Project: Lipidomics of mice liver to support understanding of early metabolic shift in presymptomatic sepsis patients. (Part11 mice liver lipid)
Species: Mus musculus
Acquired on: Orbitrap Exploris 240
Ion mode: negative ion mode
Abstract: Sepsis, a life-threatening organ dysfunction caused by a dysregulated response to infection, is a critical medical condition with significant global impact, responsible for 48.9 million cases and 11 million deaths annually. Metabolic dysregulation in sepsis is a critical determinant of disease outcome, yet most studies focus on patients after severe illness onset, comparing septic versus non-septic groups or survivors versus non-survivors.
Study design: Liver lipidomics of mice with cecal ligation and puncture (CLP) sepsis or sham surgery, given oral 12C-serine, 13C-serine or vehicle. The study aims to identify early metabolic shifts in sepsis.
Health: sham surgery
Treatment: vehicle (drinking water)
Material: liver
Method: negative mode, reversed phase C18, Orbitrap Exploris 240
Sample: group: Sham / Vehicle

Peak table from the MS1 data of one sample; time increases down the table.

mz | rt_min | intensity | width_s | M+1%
397.945 | 0.75 | 2.6e5 | 3 | -
338.984 | 0.75 | 2.6e5 | 3 | -
353.013 | 0.75 | 2.5e5 | 3 | -
530.042 | 0.75 | 2.4e5 | 3 | -
399.945 | 0.75 | 2.3e5 | 2 | -
384.949 | 0.75 | 2.3e5 | 3 | -
382.949 | 0.75 | 2.0e5 | 3 | -
201.071 | 0.75 | 2.0e5 | 4 | -
456.991 | 0.75 | 1.9e5 | 3 | -
486.881 | 0.75 | 1.8e5 | 7 | -
396.944 | 0.75 | 1.6e5 | 3 | -
576.038 | 0.75 | 1.5e5 | 3 | -
554.869 | 0.75 | 1.5e5 | 6 | -
576.803 | 0.75 | 1.3e5 | 8 | -
489.106 | 0.75 | 1.2e5 | 4 | -
402.946 | 0.75 | 1.2e5 | 4 | -
440.828 | 0.75 | 9.1e4 | 6 | -
768.791 | 0.75 | 8.7e4 | 6 | -
433.964 | 0.76 | 3.8e5 | 4 | -
400.944 | 0.76 | 3.3e5 | 3 | -
203.074 | 0.76 | 2.6e5 | 3 | -
381.987 | 0.76 | 2.4e5 | 4 | -
310.870 | 0.76 | 2.3e5 | 7 | -
225.008 | 0.76 | 2.2e5 | 4 | -
418.894 | 0.76 | 2.0e5 | 20 | -
369.080 | 0.76 | 2.0e5 | 5 | -
549.090 | 0.76 | 2.0e5 | 3 | -
370.044 | 0.76 | 1.5e5 | 4 | -
447.058 | 0.76 | 1.5e5 | 4 | -
378.857 | 0.76 | 1.4e5 | 8 | -
227.495 | 0.76 | 1.3e5 | 5 | -
564.830 | 0.76 | 1.2e5 | 15 | -
700.804 | 0.76 | 1.2e5 | 20 | -
378.950 | 0.76 | 1.1e5 | 5 | -
417.960 | 0.76 | 9.4e4 | 4 | -
520.831 | 0.76 | 8.0e4 | 6 | -
328.881 | 0.76 | 7.8e4 | 12 | -
638.773 | 0.76 | 7.6e4 | 9 | -
706.758 | 0.76 | 7.2e4 | 6 | -
423.016 | 0.77 | 3.8e5 | 5 | -
431.026 | 0.77 | 3.4e5 | 3 | -
570.846 | 0.77 | 3.4e5 | 20 | -
502.859 | 0.77 | 3.0e5 | 107 | -
396.959 | 0.77 | 2.8e5 | 5 | 42
367.918 | 0.77 | 2.8e5 | 4 | -
398.038 | 0.77 | 2.8e5 | 4 | -
386.931 | 0.77 | 2.6e5 | 4 | 23
248.900 | 0.77 | 2.4e5 | 8 | -
377.947 | 0.77 | 2.0e5 | 5 | -
638.833 | 0.77 | 1.9e5 | 18 | -
328.956 | 0.77 | 1.7e5 | 5 | -
568.015 | 0.77 | 1.4e5 | 3 | -
359.022 | 0.77 | 1.1e5 | 3 | -
424.911 | 0.77 | 1.0e5 | 20 | -
344.999 | 0.77 | 9.9e4 | 4 | -
446.845 | 0.77 | 8.0e4 | 20 | -
622.792 | 0.77 | 6.9e4 | 9 | -
434.872 | 0.78 | 3.8e5 | 110 | -
371.958 | 0.78 | 2.6e5 | 5 | -
368.006 | 0.78 | 2.0e5 | 5 | -
297.153 | 0.78 | 1.7e5 | 7 | -
361.929 | 0.78 | 1.3e5 | 5 | -
232.764 | 0.79 | 1.3e5 | 18 | -
632.817 | 0.79 | 1.3e5 | 78 | -
232.915 | 0.79 | 7.8e4 | 6 | -
373.039 | 0.82 | 4.1e5 | 3 | 17
451.016 | 0.82 | 1.8e5 | 3 | -
409.930 | 0.82 | 1.6e5 | 3 | -
419.959 | 0.82 | 1.2e5 | 3 | -
411.926 | 0.82 | 1.1e5 | 3 | -
415.086 | 0.82 | 9.8e4 | 3 | -
234.761 | 0.82 | 9.1e4 | 17 | -
401.898 | 0.82 | 8.1e4 | 3 | -
459.040 | 0.84 | 2.3e5 | 5 | 38
461.001 | 0.84 | 1.3e5 | 3 | -
327.994 | 0.84 | 8.1e4 | 3 | -
325.996 | 0.85 | 1.1e5 | 3 | -
619.289 | 0.87 | 9.3e4 | 3 | -
421.226 | 0.87 | 8.6e4 | 8 | -
479.030 | 0.88 | 2.6e5 | 3 | -
396.000 | 0.88 | 1.8e5 | 3 | -
470.978 | 0.88 | 1.8e5 | 3 | 25
401.052 | 0.88 | 1.7e5 | 3 | -
497.035 | 0.88 | 1.7e5 | 3 | -
473.054 | 0.88 | 1.6e5 | 3 | 41
313.078 | 0.88 | 1.6e5 | 3 | -
460.950 | 0.88 | 1.5e5 | 3 | -
441.938 | 0.88 | 1.3e5 | 3 | -
445.059 | 0.88 | 1.2e5 | 3 | -
445.978 | 0.88 | 1.0e5 | 3 | -
451.966 | 0.88 | 9.7e4 | 3 | -
442.025 | 0.88 | 9.2e4 | 3 | -
462.946 | 0.88 | 7.0e4 | 4 | -
388.155 | 0.89 | 4.0e5 | 3 | 22
497.954 | 0.89 | 1.0e5 | 3 | 48
492.832 | 0.89 | 8.0e4 | 11 | -
297.047 | 0.90 | 1.0e5 | 5 | -
586.315 | 0.90 | 7.8e4 | 3 | -
443.985 | 0.92 | 1.9e5 | 3 | -
423.927 | 0.92 | 1.9e5 | 3 | -
425.925 | 0.92 | 1.4e5 | 3 | -
210.012 | 0.92 | 8.1e4 | 3 | -
387.037 | 0.92 | 7.4e4 | 3 | -
465.014 | 0.92 | 7.3e4 | 3 | -
562.315 | 0.94 | 1.4e5 | 5 | 34
207.837 | 0.95 | 1.3e5 | 13 | -
224.027 | 0.95 | 1.1e5 | 5 | -
479.030 | 0.97 | 1.2e5 | 6 | 26
810.275 | 0.99 | 2.9e5 | 3 | 32
501.099 | 0.99 | 1.7e5 | 5 | 25
872.245 | 0.99 | 1.6e5 | 5 | -
878.263 | 0.99 | 1.3e5 | 3 | -
728.300 | 0.99 | 1.3e5 | 3 | -
696.291 | 0.99 | 9.8e4 | 3 | -
748.245 | 0.99 | 8.4e4 | 3 | -
816.231 | 0.99 | 7.4e4 | 2 | -
800.247 | 0.99 | 6.8e4 | 3 | -
602.302 | 1.00 | 2.2e5 | 4 | 34
664.292 | 1.00 | 1.7e5 | 3 | -
552.309 | 1.00 | 1.6e5 | 3 | -
748.305 | 1.00 | 1.5e5 | 3 | -
940.233 | 1.00 | 1.4e5 | 3 | -
670.289 | 1.00 | 1.2e5 | 3 | -
257.955 | 1.00 | 7.5e4 | 18 | -
313.078 | 1.01 | 2.2e5 | 3 | -
533.059 | 1.01 | 8.5e4 | 4 | -
306.937 | 1.02 | 1.7e5 | 10 | -
274.960 | 1.02 | 9.7e4 | 12 | -
258.952 | 1.02 | 7.6e4 | 11 | -
654.236 | 1.03 | 4.3e5 | 3 | 39
592.265 | 1.03 | 4.0e5 | 3 | -
722.223 | 1.03 | 2.3e5 | 5 | -
640.247 | 1.03 | 1.7e5 | 3 | -
528.309 | 1.03 | 8.4e4 | 5 | -
784.193 | 1.03 | 8.1e4 | 5 | -
622.245 | 1.03 | 7.8e4 | 3 | -
852.179 | 1.03 | 7.8e4 | 3 | -
502.137 | 1.03 | 7.8e4 | 18 | -
656.318 | 1.04 | 3.6e5 | 5 | 43
718.288 | 1.04 | 3.2e5 | 3 | 41
786.276 | 1.04 | 1.7e5 | 4 | -
578.302 | 1.04 | 1.1e5 | 3 | -
848.246 | 1.04 | 1.0e5 | 4 | -
212.911 | 1.04 | 9.3e4 | 40 | -
640.292 | 1.04 | 7.6e4 | 5 | -
248.849 | 1.04 | 6.9e4 | 10 | -
389.076 | 1.05 | 2.1e5 | 3 | -
435.081 | 1.05 | 1.4e5 | 3 | -
203.087 | 1.06 | 3.5e5 | 7 | -
373.045 | 1.07 | 3.6e5 | 3 | -
571.973 | 1.07 | 3.5e5 | 3 | -
547.073 | 1.07 | 2.7e5 | 3 | 40
762.276 | 1.07 | 2.6e5 | 4 | -
582.003 | 1.07 | 2.1e5 | 3 | -
616.292 | 1.07 | 2.0e5 | 3 | -
544.997 | 1.07 | 2.0e5 | 3 | -
519.078 | 1.07 | 2.0e5 | 3 | -
538.315 | 1.07 | 2.0e5 | 5 | -
504.309 | 1.07 | 1.8e5 | 4 | -
475.071 | 1.07 | 1.7e5 | 3 | 33
824.246 | 1.07 | 1.6e5 | 3 | 46
507.938 | 1.07 | 1.6e5 | 3 | -
573.970 | 1.07 | 1.6e5 | 3 | 36
828.112 | 1.07 | 1.6e5 | 3 | -
554.302 | 1.07 | 1.6e5 | 3 | 27
374.046 | 1.07 | 1.5e5 | 3 | -
571.053 | 1.07 | 1.5e5 | 4 | 58
515.957 | 1.07 | 1.5e5 | 3 | -
892.232 | 1.07 | 1.4e5 | 3 | -
201.071 | 1.07 | 1.3e5 | 7 | -
509.936 | 1.07 | 1.2e5 | 3 | -
700.305 | 1.07 | 1.2e5 | 3 | 41
203.074 | 1.07 | 1.2e5 | 5 | -
830.263 | 1.07 | 1.0e5 | 3 | 60
530.024 | 1.07 | 1.0e5 | 3 | -
519.995 | 1.07 | 9.4e4 | 4 | -
558.981 | 1.07 | 9.1e4 | 3 | -
648.291 | 1.07 | 9.0e4 | 5 | -
517.967 | 1.07 | 7.8e4 | 3 | -
622.288 | 1.07 | 7.6e4 | 5 | -
546.075 | 1.07 | 7.4e4 | 3 | -
324.942 | 1.07 | 6.8e4 | 7 | -
630.236 | 1.08 | 3.1e5 | 3 | 28
568.265 | 1.08 | 2.4e5 | 3 | -
616.247 | 1.08 | 1.1e5 | 3 | -
534.968 | 1.08 | 8.7e4 | 3 | -
636.254 | 1.08 | 6.9e4 | 3 | -
606.236 | 1.12 | 7.9e4 | 2 | -
219.845 | 1.13 | 4.0e5 | 36 | -
249.978 | 1.13 | 2.6e5 | 3 | 11
215.868 | 1.13 | 2.5e5 | 3 | -
235.926 | 1.13 | 2.5e5 | 3 | -
205.840 | 1.13 | 1.9e5 | 14 | -
239.949 | 1.13 | 1.9e5 | 3 | -
225.897 | 1.13 | 1.6e5 | 3 | -
217.866 | 1.13 | 1.6e5 | 3 | -
229.921 | 1.13 | 1.1e5 | 3 | -
352.854 | 1.13 | 1.0e5 | 2 | -
526.293 | 1.13 | 9.0e4 | 3 | -
365.884 | 1.13 | 8.3e4 | 3 | -
231.917 | 1.13 | 7.5e4 | 3 | -
255.822 | 1.14 | 9.2e4 | 31 | -
528.273 | 1.14 | 8.0e4 | 3 | -
609.038 | 1.16 | 1.2e5 | 3 | 39
209.834 | 1.19 | 7.0e4 | 13 | -
502.294 | 1.23 | 9.0e4 | 3 | -
507.975 | 1.25 | 1.7e5 | 3 | 33
283.031 | 1.25 | 1.0e5 | 3 | -
497.946 | 1.25 | 6.9e4 | 3 | -
473.282 | 1.28 | 2.4e5 | 3 | 28
489.259 | 1.32 | 1.4e5 | 4 | -
568.352 | 1.33 | 9.7e4 | 3 | -
511.962 | 1.33 | 8.3e4 | 5 | -
513.959 | 1.33 | 7.7e4 | 6 | -
346.018 | 1.34 | 3.9e5 | 6 | 18
297.047 | 1.34 | 3.5e5 | 4 | 22
530.302 | 1.34 | 3.3e5 | 4 | 37
676.305 | 1.34 | 2.6e5 | 3 | 30
521.991 | 1.34 | 2.6e5 | 5 | 54
207.976 | 1.34 | 2.4e5 | 13 | -
800.246 | 1.34 | 2.2e5 | 4 | 43
373.045 | 1.34 | 2.1e5 | 3 | -
868.233 | 1.34 | 1.9e5 | 3 | 28
563.069 | 1.34 | 1.9e5 | 3 | 39
532.019 | 1.34 | 1.8e5 | 4 | 28
252.997 | 1.34 | 1.8e5 | 7 | -
656.300 | 1.34 | 1.8e5 | 3 | 42
579.063 | 1.34 | 1.6e5 | 3 | -
598.289 | 1.34 | 1.5e5 | 3 | -
728.247 | 1.34 | 1.4e5 | 3 | -
676.246 | 1.34 | 1.2e5 | 4 | -
654.311 | 1.34 | 1.2e5 | 3 | -
436.060 | 1.34 | 1.1e5 | 3 | -
208.977 | 1.34 | 1.1e5 | 9 | -
754.246 | 1.34 | 1.1e5 | 4 | -
660.259 | 1.34 | 1.0e5 | 4 | -
203.074 | 1.34 | 9.9e4 | 4 | -
936.218 | 1.34 | 9.3e4 | 4 | -
551.983 | 1.34 | 9.2e4 | 3 | -
203.978 | 1.34 | 8.3e4 | 7 | -
499.072 | 1.34 | 8.2e4 | 3 | -
295.043 | 1.34 | 7.9e4 | 10 | -
724.288 | 1.34 | 7.7e4 | 3 | -
222.985 | 1.34 | 7.6e4 | 19 | -
592.292 | 1.35 | 2.9e5 | 4 | -
1035.662 | 1.35 | 2.6e5 | 3 | 53
254.957 | 1.35 | 2.4e5 | 7 | -
806.262 | 1.35 | 2.1e5 | 4 | 37
271.007 | 1.35 | 1.6e5 | 7 | -
624.292 | 1.35 | 1.3e5 | 3 | -
822.232 | 1.35 | 1.2e5 | 3 | -
557.321 | 1.35 | 1.2e5 | 4 | -
313.054 | 1.35 | 9.8e4 | 29 | -
465.247 | 1.35 | 9.6e4 | 6 | -
229.874 | 1.35 | 9.0e4 | 14 | -
212.946 | 1.35 | 8.9e4 | 9 | -
685.255 | 1.35 | 7.9e4 | 3 | -
211.949 | 1.35 | 7.7e4 | 47 | -
553.048 | 1.35 | 7.7e4 | 5 | -
744.231 | 1.35 | 7.4e4 | 4 | -
274.960 | 1.36 | 8.2e4 | 7 | -
204.974 | 1.37 | 2.5e5 | 32 | -
447.064 | 1.38 | 7.9e4 | 3 | -
520.266 | 1.40 | 3.5e5 | 3 | 21
582.235 | 1.40 | 3.4e5 | 3 | 38
650.223 | 1.40 | 1.9e5 | 3 | -
594.097 | 1.40 | 1.8e5 | 3 | 57
568.248 | 1.40 | 1.5e5 | 3 | -
633.000 | 1.40 | 9.5e4 | 4 | -
666.191 | 1.40 | 9.4e4 | 3 | -
635.001 | 1.40 | 9.1e4 | 4 | -
588.253 | 1.40 | 8.4e4 | 4 | -
641.377 | 1.40 | 7.4e4 | 5 | -
663.996 | 1.40 | 7.2e4 | 4 | -
645.073 | 1.42 | 4.0e5 | 4 | 46
645.992 | 1.42 | 3.9e5 | 4 | 54
549.090 | 1.42 | 3.6e5 | 3 | 43
1012.126 | 1.42 | 3.5e5 | 3 | 55
373.045 | 1.42 | 3.1e5 | 3 | 29
608.987 | 1.42 | 2.8e5 | 5 | 43
203.087 | 1.42 | 2.5e5 | 4 | -
497.093 | 1.42 | 2.5e5 | 3 | 47
594.014 | 1.42 | 2.5e5 | 3 | 36
593.097 | 1.42 | 2.4e5 | 4 | -
240.059 | 1.42 | 2.4e5 | 3 | -
656.020 | 1.42 | 2.3e5 | 3 | -
733.046 | 1.42 | 2.0e5 | 3 | -
620.095 | 1.42 | 2.0e5 | 3 | -
623.954 | 1.42 | 1.7e5 | 4 | -
619.016 | 1.42 | 1.6e5 | 3 | 49
621.957 | 1.42 | 1.6e5 | 4 | -
224.028 | 1.42 | 1.4e5 | 3 | -
225.025 | 1.42 | 1.4e5 | 3 | -
201.071 | 1.42 | 1.3e5 | 5 | -
203.074 | 1.42 | 1.2e5 | 4 | -
544.038 | 1.42 | 1.2e5 | 3 | -
1016.125 | 1.42 | 1.2e5 | 3 | -
998.198 | 1.42 | 1.2e5 | 4 | -
700.804 | 1.42 | 1.1e5 | 36 | -
703.348 | 1.42 | 1.0e5 | 4 | -
658.021 | 1.42 | 9.9e4 | 3 | -
545.040 | 1.42 | 9.4e4 | 3 | -
583.985 | 1.42 | 8.9e4 | 4 | -
572.385 | 1.42 | 8.9e4 | 5 | -
669.115 | 1.42 | 8.6e4 | 4 | -
227.493 | 1.42 | 7.6e4 | 4 | -
718.209 | 1.42 | 7.4e4 | 3 | -
764.291 | 1.42 | 7.0e4 | 3 | -
590.065 | 1.43 | 1.9e5 | 4 | 42
634.333 | 1.43 | 1.7e5 | 3 | -
696.304 | 1.43 | 1.5e5 | 4 | -
625.952 | 1.43 | 9.8e4 | 3 | -
604.044 | 1.43 | 7.9e4 | 3 | -
616.839 | 1.43 | 7.2e4 | 10 | -
787.318 | 1.43 | 6.9e4 | 3 | -
296.882 | 1.44 | 7.5e4 | 52 | -
599.320 | 1.45 | 2.8e5 | 3 | 29
485.338 | 1.47 | 2.8e5 | 3 | 22
678.978 | 1.48 | 2.4e5 | 3 | 26
608.251 | 1.48 | 2.0e5 | 3 | 27
546.281 | 1.48 | 1.8e5 | 3 | 22
524.299 | 1.48 | 7.7e4 | 4 | 34
677.981 | 1.48 | 7.2e4 | 3 | -
594.263 | 1.48 | 7.1e4 | 3 | -
676.239 | 1.49 | 8.0e4 | 4 | -
426.103 | 1.50 | 2.5e5 | 3 | 27
563.033 | 1.50 | 2.4e5 | 4 | 47
462.080 | 1.50 | 1.4e5 | 3 | -
417.207 | 1.50 | 1.4e5 | 3 | -
464.077 | 1.50 | 1.2e5 | 3 | 35
489.210 | 1.50 | 7.3e4 | 3 | -
637.051 | 1.51 | 1.0e5 | 3 | 41
554.346 | 1.59 | 1.5e5 | 5 | 33
436.283 | 1.60 | 7.1e4 | 4 | -
219.175 | 1.65 | 1.6e5 | 5 | 16
683.057 | 1.67 | 1.3e5 | 4 | 58
466.294 | 1.67 | 1.2e5 | 4 | 24
567.088 | 1.67 | 9.0e4 | 4 | -
232.764 | 1.70 | 9.3e4 | 31 | -
207.837 | 1.71 | 1.8e5 | 34 | -
205.840 | 1.71 | 1.6e5 | 32 | -
491.998 | 1.79 | 1.3e5 | 3 | 31
440.027 | 1.79 | 7.9e4 | 3 | -
481.970 | 1.79 | 7.8e4 | 4 | -
221.842 | 1.80 | 2.5e5 | 33 | -
445.079 | 1.80 | 1.8e5 | 3 | 26
483.966 | 1.80 | 8.1e4 | 3 | 23
563.069 | 1.81 | 8.5e4 | 3 | 39
255.822 | 1.84 | 1.0e5 | 33 | -
257.819 | 1.87 | 1.0e5 | 71 | -
637.052 | 1.88 | 1.3e5 | 3 | 44
636.349 | 1.90 | 4.6e5 | 4 | 30
558.333 | 1.90 | 1.7e5 | 4 | 22
508.340 | 1.90 | 1.4e5 | 4 | 21
620.324 | 1.90 | 1.2e5 | 5 | 31
834.294 | 1.90 | 1.0e5 | 5 | -
828.277 | 1.90 | 8.1e4 | 5 | -
896.264 | 1.90 | 8.1e4 | 6 | -
698.319 | 1.91 | 3.6e5 | 5 | 34
766.306 | 1.91 | 2.1e5 | 5 | 39
704.337 | 1.91 | 1.4e5 | 4 | 36
684.331 | 1.91 | 8.4e4 | 4 | 40
626.320 | 1.92 | 8.5e4 | 4 | -
502.137 | 1.92 | 7.1e4 | 24 | -
219.845 | 1.94 | 3.4e5 | 34 | -
577.084 | 1.97 | 2.3e5 | 6 | 48
491.203 | 1.97 | 1.6e5 | 3 | -
594.377 | 1.98 | 1.4e5 | 5 | -
664.083 | 1.99 | 3.0e5 | 3 | 32
697.974 | 1.99 | 3.0e5 | 4 | 49
658.004 | 1.99 | 2.0e5 | 4 | 44
695.977 | 1.99 | 1.9e5 | 4 | -
693.033 | 1.99 | 1.6e5 | 5 | -
720.011 | 2.00 | 4.2e5 | 5 | 69
1161.165 | 2.00 | 4.2e5 | 3 | -
623.109 | 2.00 | 4.0e5 | 5 | 55
241.056 | 2.00 | 4.0e5 | 3 | -
683.004 | 2.00 | 4.0e5 | 5 | 59
719.091 | 2.00 | 3.8e5 | 5 | 69
1160.163 | 2.00 | 3.6e5 | 3 | -
667.115 | 2.00 | 3.2e5 | 5 | 66
678.254 | 2.00 | 3.2e5 | 4 | -
203.074 | 2.00 | 3.0e5 | 3 | -
297.047 | 2.00 | 2.8e5 | 3 | -
225.025 | 2.00 | 2.3e5 | 4 | -
201.071 | 2.00 | 2.0e5 | 3 | -
607.137 | 2.00 | 2.0e5 | 3 | -
807.065 | 2.00 | 1.8e5 | 5 | -
668.033 | 2.00 | 1.8e5 | 4 | 49
694.032 | 2.00 | 1.7e5 | 5 | 54
696.977 | 2.00 | 1.5e5 | 5 | -
743.133 | 2.00 | 1.4e5 | 4 | -
665.155 | 2.00 | 1.4e5 | 3 | -
690.115 | 2.00 | 1.2e5 | 4 | -
561.131 | 2.00 | 1.2e5 | 3 | -
565.284 | 2.00 | 1.1e5 | 5 | -
227.495 | 2.00 | 1.1e5 | 5 | -
679.025 | 2.00 | 1.1e5 | 3 | -
641.075 | 2.00 | 9.9e4 | 5 | -
762.059 | 2.00 | 8.4e4 | 5 | -
